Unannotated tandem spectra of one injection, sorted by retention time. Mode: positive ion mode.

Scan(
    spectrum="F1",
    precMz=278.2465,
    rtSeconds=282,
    msms=[(91.0495, 240), (93.0655, 418), (95.0821, 1000), (96.0832, 175), (97.0618, 127), (100.0732, 48), (105.0680, 273), (106.0749, 53), (107.0809, 478), (109.0994, 547), (110.1027, 45), (111.0789, 64), (117.0692, 98), (119.0850, 174), (121.0994, 276), (123.1060, 81), (131.0839, 188), (133.0966, 177), (135.1164, 117), (136.1060, 46), (142.1145, 76), (144.0919, 99), (145.0988, 124), (147.1183, 83), (149.1258, 102), (159.1125, 48), (163.1463, 68), (177.1602, 73), (187.1445, 56), (201.1564, 73), (219.2141, 88), (243.2133, 235), (244.2202, 48), (261.2245, 749), (262.2189, 58), (278.2477, 96)]
)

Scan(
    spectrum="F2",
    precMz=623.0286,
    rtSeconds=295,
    msms=[(125.9884, 64), (204.9732, 55), (212.9183, 58), (245.9358, 120), (247.9353, 69), (269.9393, 123), (274.9312, 110), (287.9498, 72), (289.9513, 58), (290.9293, 68), (291.9419, 101), (309.9488, 99), (311.9467, 106), (329.9564, 96), (331.9539, 201), (332.9459, 61), (333.9499, 60), (349.9630, 60), (351.9606, 129), (352.9427, 80), (373.9541, 71), (391.9691, 86), (393.9723, 296), (395.9665, 64), (413.9767, 237), (415.9697, 157), (455.9835, 316), (457.9813, 104), (475.9946, 228), (477.9863, 407), (478.9865, 69), (540.0055, 1000), (541.0087, 173), (558.0151, 363), (559.0155, 71), (623.0305, 986)]
)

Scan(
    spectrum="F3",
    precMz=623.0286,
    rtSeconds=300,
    msms=[(125.9866, 74), (191.9575, 69), (204.9685, 58), (212.9141, 70), (243.9409, 58), (245.9381, 108), (247.9304, 85), (267.9465, 65), (269.9397, 89), (285.9539, 60), (287.9465, 91), (288.9403, 52), (289.9485, 86), (290.9317, 128), (291.9397, 84), (311.9422, 78), (322.2755, 83), (329.9654, 64), (331.9542, 212), (333.9501, 59), (351.9630, 148), (352.9460, 58), (353.9638, 101), (391.9683, 59), (393.9720, 337), (395.9648, 88), (413.9801, 285), (415.9678, 167), (455.9827, 255), (457.9826, 88), (475.9944, 252), (477.9886, 475), (540.0051, 1000), (541.0057, 155), (558.0178, 371), (623.0269, 863)]
)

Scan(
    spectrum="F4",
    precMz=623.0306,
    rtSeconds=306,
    msms=[(125.9886, 113), (204.9724, 57), (206.9708, 50), (245.9372, 142), (247.9319, 82), (267.9473, 86), (269.9422, 125), (274.9306, 85), (287.9451, 111), (289.9472, 153), (290.9275, 95), (291.9431, 71), (292.9255, 68), (309.9616, 59), (311.9487, 52), (329.9629, 69), (331.9555, 202), (332.9480, 57), (349.9687, 68), (351.9568, 129), (353.9580, 69), (371.9630, 63), (373.9626, 61), (393.9697, 248), (413.9797, 127), (414.9574, 67), (415.9710, 164), (455.9855, 285), (457.9857, 86), (475.9918, 284), (477.9892, 493), (478.9881, 64), (540.0054, 1000), (541.0078, 175), (558.0173, 259), (623.0305, 879)]
)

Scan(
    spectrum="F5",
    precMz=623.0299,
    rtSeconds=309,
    msms=[(125.9903, 123), (243.9429, 64), (245.9360, 81), (247.9323, 94), (250.9146, 58), (267.9419, 108), (269.9374, 125), (274.9329, 95), (287.9469, 126), (288.9344, 69), (289.9436, 143), (290.9273, 108), (291.9366, 63), (292.9343, 55), (309.9554, 69), (311.9462, 78), (329.9589, 142), (331.9509, 267), (351.9583, 118), (352.9464, 59), (353.9532, 77), (373.9720, 57), (391.9740, 68), (393.9682, 352), (413.9803, 195), (415.9688, 126), (455.9876, 268), (457.9811, 103), (475.9934, 275), (477.9877, 410), (478.9884, 57), (540.0060, 1000), (541.0021, 163), (558.0176, 314), (559.0190, 63), (623.0294, 950)]
)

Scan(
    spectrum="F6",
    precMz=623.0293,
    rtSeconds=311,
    msms=[(125.9894, 85), (167.9926, 53), (245.9364, 69), (246.9281, 55), (247.9302, 64), (248.9151, 66), (267.9427, 82), (269.9390, 135), (274.9327, 79), (287.9502, 95), (289.9418, 159), (290.9292, 84), (291.9414, 67), (329.9570, 105), (331.9558, 165), (332.9397, 50), (333.9509, 87), (351.9648, 95), (352.9459, 58), (353.9571, 82), (373.9634, 56), (393.9691, 265), (395.9608, 65), (413.9767, 213), (414.9773, 51), (415.9711, 156), (416.9562, 53), (455.9884, 223), (457.9843, 102), (475.9924, 261), (477.9856, 455), (478.9844, 65), (540.0041, 1000), (541.0069, 120), (558.0156, 323), (623.0292, 803)]
)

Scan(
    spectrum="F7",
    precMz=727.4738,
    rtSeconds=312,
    msms=[(243.0619, 39), (249.1769, 33), (291.2296, 27), (347.2158, 127), (349.2389, 121), (373.1961, 29), (403.2458, 158), (404.2420, 42), (405.2606, 78), (552.4968, 50), (580.3517, 31), (709.4695, 180), (710.4693, 169), (711.4609, 77), (725.4738, 192), (727.4720, 1000)]
)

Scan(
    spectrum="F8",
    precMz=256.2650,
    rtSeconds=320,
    msms=[(102.0958, 46), (256.2648, 1000)]
)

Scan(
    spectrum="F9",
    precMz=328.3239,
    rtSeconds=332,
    msms=[(95.0796, 112), (109.0947, 89), (110.1032, 41), (310.3130, 798), (311.3000, 1000), (312.3021, 171), (313.3112, 62), (328.3213, 101)]
)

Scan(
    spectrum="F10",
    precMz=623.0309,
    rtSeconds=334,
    msms=[(125.9882, 50), (167.9998, 42), (204.9723, 50), (212.9140, 45), (245.9371, 76), (246.9217, 46), (247.9349, 44), (267.9420, 61), (269.9384, 111), (287.9456, 69), (289.9453, 115), (290.9283, 72), (291.9446, 98), (311.9486, 76), (329.9602, 65), (331.9514, 215), (333.9499, 51), (351.9641, 120), (352.9433, 64), (353.9607, 59), (354.9424, 43), (373.9641, 64), (393.9706, 232), (395.9645, 49), (413.9823, 119), (414.9656, 45), (415.9719, 110), (455.9847, 171), (457.9854, 67), (475.9921, 171), (477.9867, 413), (540.0037, 1000), (541.0081, 110), (558.0159, 287), (602.0241, 45), (623.0286, 792)]
)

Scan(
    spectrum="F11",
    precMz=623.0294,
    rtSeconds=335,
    msms=[(125.9874, 65), (186.9608, 52), (245.9367, 77), (247.9340, 58), (267.9398, 55), (269.9356, 114), (274.9301, 88), (287.9460, 84), (288.9397, 43), (289.9438, 138), (290.9256, 102), (291.9408, 56), (292.9351, 52), (311.9418, 67), (329.9589, 70), (331.9517, 284), (333.9499, 58), (351.9574, 140), (352.9502, 44), (353.9543, 95), (371.9631, 42), (391.9668, 54), (393.9677, 233), (413.9763, 134), (415.9720, 125), (455.9867, 175), (457.9871, 58), (475.9924, 216), (477.9862, 398), (478.9813, 59), (540.0045, 1000), (541.0069, 145), (542.0054, 42), (558.0133, 282), (559.0255, 54), (623.0269, 883)]
)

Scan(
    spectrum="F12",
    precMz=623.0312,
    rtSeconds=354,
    msms=[(125.9885, 91), (204.9735, 65), (212.9139, 70), (245.9358, 111), (247.9344, 87), (248.9766, 87), (267.9440, 81), (269.9380, 115), (274.9351, 127), (285.9567, 70), (287.9452, 135), (288.9427, 60), (289.9443, 176), (290.9304, 88), (291.9360, 85), (311.9458, 76), (329.9550, 62), (331.9536, 183), (336.9481, 64), (351.9592, 116), (352.9473, 81), (353.9568, 58), (373.9636, 76), (391.9731, 68), (393.9680, 253), (413.9755, 216), (415.9704, 189), (455.9858, 224), (457.9848, 77), (475.9908, 229), (477.9870, 417), (540.0046, 990), (541.0111, 151), (558.0133, 373), (559.0078, 71), (623.0295, 1000)]
)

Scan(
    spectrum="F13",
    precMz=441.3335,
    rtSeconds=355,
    msms=[(133.1060, 209), (151.0676, 333), (189.1207, 194), (256.2997, 271), (399.2437, 225), (438.5014, 1000), (439.5072, 597)]
)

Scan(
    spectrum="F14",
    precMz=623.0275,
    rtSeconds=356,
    msms=[(125.9880, 66), (204.9722, 61), (243.9417, 54), (245.9374, 93), (247.9340, 97), (248.9704, 55), (267.9458, 61), (269.9388, 101), (274.9298, 73), (285.9582, 52), (287.9460, 75), (289.9465, 111), (290.9280, 62), (291.9435, 61), (309.9492, 62), (329.9570, 89), (331.9543, 184), (333.9508, 59), (349.9630, 52), (351.9554, 109), (352.9471, 52), (353.9521, 67), (371.9579, 50), (393.9701, 215), (395.9612, 62), (413.9750, 175), (415.9703, 151), (455.9864, 179), (457.9797, 82), (475.9891, 194), (477.9854, 380), (478.9908, 76), (540.0032, 1000), (541.0062, 137), (558.0161, 332), (623.0294, 838)]
)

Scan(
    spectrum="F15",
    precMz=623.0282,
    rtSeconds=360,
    msms=[(125.9908, 78), (186.9619, 52), (204.9768, 52), (243.9415, 50), (245.9378, 86), (247.9319, 67), (267.9394, 58), (269.9397, 107), (274.9330, 69), (287.9491, 88), (288.9389, 51), (289.9453, 172), (290.9321, 91), (291.9380, 80), (309.9520, 83), (311.9471, 78), (329.9606, 72), (331.9556, 157), (333.9488, 60), (349.9653, 63), (351.9614, 107), (352.9456, 59), (353.9531, 79), (393.9689, 313), (395.9633, 51), (413.9753, 165), (415.9663, 209), (455.9871, 247), (457.9794, 70), (475.9926, 216), (477.9856, 403), (478.9846, 61), (540.0043, 1000), (541.0069, 155), (558.0142, 341), (623.0296, 918)]
)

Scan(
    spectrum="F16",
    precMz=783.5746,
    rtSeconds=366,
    msms=[(281.1712, 41), (301.1402, 130), (393.2972, 1000), (394.3020, 236), (395.3002, 45), (413.2661, 635), (414.2679, 183)]
)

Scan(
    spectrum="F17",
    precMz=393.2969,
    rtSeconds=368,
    msms=[(135.1094, 74), (149.0209, 863), (150.0172, 47), (167.0352, 38), (281.1777, 137), (375.3419, 36), (391.3139, 48), (393.2968, 1000)]
)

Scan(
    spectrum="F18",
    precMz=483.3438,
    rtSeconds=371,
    msms=[(423.3217, 1000), (424.3239, 315), (425.3232, 54), (483.3484, 215)]
)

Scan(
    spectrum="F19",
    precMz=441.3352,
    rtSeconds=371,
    msms=[(91.0559, 47), (93.0587, 53), (95.0809, 160), (107.0825, 213), (108.0845, 59), (109.0968, 68), (121.1000, 77), (123.0827, 42), (133.1031, 52), (135.0804, 182), (137.1253, 111), (139.0709, 113), (149.0908, 100), (151.0779, 62), (153.0941, 91), (163.0769, 264), (165.0898, 1000), (166.0976, 59), (173.1226, 50), (176.1469, 49), (177.1161, 79), (181.0905, 103), (189.1024, 77), (203.1106, 96), (205.1202, 207), (213.1209, 53), (217.1333, 77), (219.1329, 128), (231.1358, 113), (243.1437, 48), (255.1759, 72), (269.1987, 53), (271.1689, 44), (272.1747, 44), (423.3315, 95), (439.3411, 58)]
)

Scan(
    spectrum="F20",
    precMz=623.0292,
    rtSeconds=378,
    msms=[(125.9907, 63), (204.9774, 54), (212.9152, 59), (243.9390, 70), (245.9381, 99), (247.9301, 78), (250.9166, 55), (269.9381, 136), (274.9329, 70), (285.9516, 53), (287.9449, 150), (288.9369, 48), (289.9454, 145), (290.9276, 90), (291.9394, 78), (309.9570, 48), (311.9486, 64), (329.9589, 98), (331.9540, 213), (333.9464, 54), (351.9580, 147), (353.9511, 55), (371.9630, 58), (373.9663, 79), (393.9699, 243), (413.9763, 183), (415.9699, 175), (455.9866, 254), (457.9908, 68), (475.9907, 277), (477.9882, 463), (478.9872, 55), (540.0068, 1000), (541.0103, 135), (558.0165, 317), (623.0276, 968)]
)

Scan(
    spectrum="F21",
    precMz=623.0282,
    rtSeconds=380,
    msms=[(125.9906, 90), (204.9715, 60), (245.9375, 80), (246.9198, 59), (247.9366, 50), (248.9218, 67), (267.9466, 77), (269.9393, 110), (274.9326, 83), (287.9444, 137), (289.9455, 157), (290.9284, 106), (291.9355, 81), (309.9557, 66), (311.9513, 70), (329.9592, 111), (331.9513, 200), (333.9465, 63), (351.9602, 94), (352.9393, 52), (353.9602, 76), (373.9625, 62), (393.9688, 302), (395.9649, 77), (413.9763, 193), (415.9707, 177), (455.9851, 200), (457.9795, 78), (475.9932, 278), (476.9970, 53), (477.9862, 455), (478.9864, 69), (540.0042, 1000), (541.0096, 144), (558.0151, 331), (623.0286, 902)]
)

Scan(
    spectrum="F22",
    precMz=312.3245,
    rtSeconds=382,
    msms=[(102.0825, 78), (310.3044, 52), (312.3255, 1000)]
)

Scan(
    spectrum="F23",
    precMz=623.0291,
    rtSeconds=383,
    msms=[(125.9875, 54), (186.9578, 47), (245.9392, 79), (247.9356, 71), (267.9416, 63), (269.9413, 79), (274.9319, 65), (285.9511, 50), (287.9456, 101), (289.9516, 95), (290.9261, 68), (291.9425, 65), (292.9281, 48), (311.9485, 66), (329.9579, 95), (331.9529, 200), (333.9494, 42), (349.9663, 43), (351.9613, 137), (352.9506, 54), (353.9551, 58), (373.9654, 70), (393.9686, 223), (395.9681, 43), (413.9760, 174), (415.9713, 162), (455.9847, 212), (457.9792, 98), (475.9917, 264), (477.9872, 358), (478.9879, 67), (540.0059, 1000), (541.0088, 130), (558.0171, 318), (559.0208, 47), (623.0297, 902)]
)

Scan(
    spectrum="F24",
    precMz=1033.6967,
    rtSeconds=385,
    msms=[(109.0619, 56), (165.1281, 120), (218.1493, 45), (252.1719, 41), (261.2197, 69), (271.2119, 41), (289.2179, 148), (291.2298, 40), (307.2220, 214), (308.2354, 50), (347.2188, 874), (348.2166, 173), (387.2455, 123), (681.4705, 112), (682.4610, 46), (691.4464, 83), (692.4426, 55), (709.4598, 1000), (710.4644, 314), (711.4716, 311), (712.4941, 145), (713.4470, 50), (1015.6736, 44), (1033.6990, 977)]
)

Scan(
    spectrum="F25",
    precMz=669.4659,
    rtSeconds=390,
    msms=[(129.0527, 39), (233.1598, 42), (503.3755, 69), (504.3560, 33), (621.9836, 34), (667.4722, 33), (669.4656, 1000)]
)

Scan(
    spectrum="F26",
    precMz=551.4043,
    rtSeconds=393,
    msms=[(282.2797, 559), (293.1273, 493), (294.1333, 675), (305.1218, 571), (311.3055, 416), (319.1453, 1000), (348.1854, 351), (455.8104, 688), (491.3785, 377), (492.3608, 428), (495.8402, 493), (497.8140, 390)]
)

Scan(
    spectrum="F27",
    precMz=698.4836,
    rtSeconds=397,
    msms=[(193.1510, 540), (319.2026, 580), (467.3216, 680), (497.3103, 500), (511.9337, 1000), (583.3281, 640), (599.4802, 620), (695.4215, 800), (696.4993, 920)]
)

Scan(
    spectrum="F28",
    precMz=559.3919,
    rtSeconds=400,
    msms=[(443.8015, 58), (478.8394, 54), (489.3144, 60), (515.3160, 207), (557.4351, 275), (559.3860, 1000)]
)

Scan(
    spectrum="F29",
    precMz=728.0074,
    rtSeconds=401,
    msms=[(100.0733, 40), (173.1547, 19), (240.1008, 30), (264.1592, 33), (311.2109, 23), (319.1989, 33), (359.2174, 31), (451.3229, 19), (522.3833, 63), (574.9778, 41), (601.2704, 23), (602.4011, 24), (685.4319, 120), (686.4427, 46), (687.4363, 40), (713.2862, 40), (715.5177, 33), (725.3851, 81), (725.5241, 52), (726.4871, 96), (728.0095, 1000)]
)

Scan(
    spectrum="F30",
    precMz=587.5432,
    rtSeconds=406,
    msms=[(335.1616, 529), (566.3917, 921), (584.4443, 1000), (585.4708, 784)]
)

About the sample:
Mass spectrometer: microTOF LC
Study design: Extracts of Streptomyces sp. QL37 wild type, lug gene mutants and strains with lug genes expressed from an ermE promoter were grown on MM and R5 media and analysed alongside media controls and a lugdunomycin standard. The design tests the role of lug genes in lugdunomycin production.
Preparation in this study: Culture extracts diluted 1:10 and analysed by microTOF LC-MS; media controls diluted 1:10 or 1:100.
Material: lugdunomycin
Run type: standard
Dataset: Streptomyces species QL37 standards
Keywords: standards, pure compounds
